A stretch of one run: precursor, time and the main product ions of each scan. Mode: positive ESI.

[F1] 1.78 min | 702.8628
90.9771; 8% | 158.9641; 16% | 226.9514; 100% | 294.9394; 7% | 362.9264; 20% | 430.9140; 6%

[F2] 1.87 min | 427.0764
67.0979; 4% | 99.9799; 4% | 158.9958; 5% | 170.9964; 12% | 175.9782; 4% | 189.0067; 10% | 201.0073; 12% | 219.0177; 8% | 243.0181; 15% | 246.9692; 7% | 261.0282; 100% | 265.0229; 12% | 273.0263; 8% | 279.0383; 42% | 283.0341; 7% | 291.0389; 18% | 306.9903; 6% | 318.9912; 9% | 321.0498; 41% | 327.2741; 5% | 333.0479; 7% | 339.1945; 6% | 339.2680; 6% | 339.3129; 7% | 339.3696; 4% | 351.0587; 6% | 427.0755; 21%

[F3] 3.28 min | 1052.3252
83.0499; 2% | 85.0291; 5% | 103.0398; 3% | 111.0443; 3% | 127.0391; 9% | 145.0493; 5% | 339.1427; 5% | 339.1818; 5% | 421.0913; 71% | 438.1183; 100% | 480.1273; 9% | 502.1176; 2% | 504.1296; 3% | 528.1306; 7% | 530.1443; 22% | 548.1558; 21% | 566.1677; 5% | 584.1794; 4% | 690.1777; 3% | 694.3953; 2% | 726.2073; 4% | 744.2161; 25% | 745.7081; 6% | 890.2732; 4%

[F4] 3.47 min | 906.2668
85.0289; 5% | 127.0393; 2% | 129.0546; 3% | 132.9802; 2% | 135.8824; 2% | 196.2202; 2% | 296.7047; 2% | 364.0799; 5% | 390.0984; 4% | 418.0920; 100% | 436.1025; 69% | 475.9836; 3% | 546.1332; 3% | 580.1420; 8% | 598.1541; 20% | 744.2101; 8%

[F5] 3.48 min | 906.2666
85.0292; 6% | 318.1414; 4% | 327.2806; 5% | 339.1059; 5% | 339.1412; 10% | 339.1818; 4% | 339.2580; 5% | 364.0824; 5% | 418.0919; 100% | 436.1017; 69% | 454.6794; 5% | 537.1642; 5% | 580.1437; 8% | 598.1545; 22% | 662.9473; 4% | 671.2725; 8% | 744.2109; 5% | 745.6793; 8% | 747.9383; 4%

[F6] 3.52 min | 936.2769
114.0654; 7% | 241.8393; 5% | 308.3144; 6% | 339.1147; 7% | 339.1509; 12% | 339.2036; 8% | 363.8225; 6% | 406.3352; 5% | 420.1128; 7% | 448.1020; 100% | 466.1132; 74% | 495.4849; 6% | 532.1215; 6% | 610.1563; 11% | 628.1630; 25% | 671.2897; 7% | 745.5803; 10% | 745.6950; 8% | 774.2202; 10% | 815.9987; 8%

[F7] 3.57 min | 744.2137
339.1476; 2% | 361.0706; 4% | 390.0994; 5% | 418.0921; 100% | 436.1025; 22% | 580.1484; 4% | 598.1547; 11% | 744.2146; 2%

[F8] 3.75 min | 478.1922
58.9809; 4% | 75.9286; 4% | 147.0441; 100% | 156.0278; 5% | 165.0553; 8% | 291.0882; 7% | 309.0966; 14% | 326.8971; 5% | 339.0374; 11% | 339.0750; 9% | 339.1302; 5%

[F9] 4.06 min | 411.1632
67.0744; 3% | 71.0498; 5% | 89.1031; 3% | 173.2061; 3% | 184.9935; 3% | 201.0366; 14% | 203.0528; 43% | 231.0977; 8% | 233.1123; 4% | 291.1089; 3% | 403.8919; 3% | 411.1578; 100%

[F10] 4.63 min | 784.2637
85.0291; 6% | 103.0394; 4% | 127.0392; 11% | 145.0494; 10% | 163.0598; 3% | 187.0603; 2% | 271.0822; 3% | 287.0550; 100% | 745.6055; 3%

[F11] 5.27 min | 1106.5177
82.9561; 3% | 248.0919; 19% | 266.1022; 100% | 442.1371; 20% | 447.3475; 4% | 488.8219; 4% | 536.6094; 3% | 671.0689; 4% | 698.9133; 4% | 745.4777; 4% | 745.5906; 6% | 1106.5117; 52%

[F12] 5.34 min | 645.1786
85.9608; 3% | 92.0420; 3% | 258.9418; 3% | 294.1709; 3% | 316.6854; 4% | 322.0462; 5% | 331.1003; 23% | 337.0681; 44% | 339.1835; 4% | 455.5136; 4% | 473.5455; 4% | 476.3399; 4% | 481.0975; 4% | 536.3326; 4% | 645.1788; 100%

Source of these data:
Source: Celosia argentea
Instrument: Orbitrap Fusion
Preparation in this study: Methanolic extracts of plant tissue analysed on an Orbitrap Fusion mass spectrometer.
Study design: Methanolic extracts of three plant species known to produce the moroidin peptide were analysed by mass spectrometry. The design compares different species and tissues rather than treatments.
Method: Orbitrap Fusion
Material: flower
Extract: methanol
Project: Moroidin producing plant extracts
Repository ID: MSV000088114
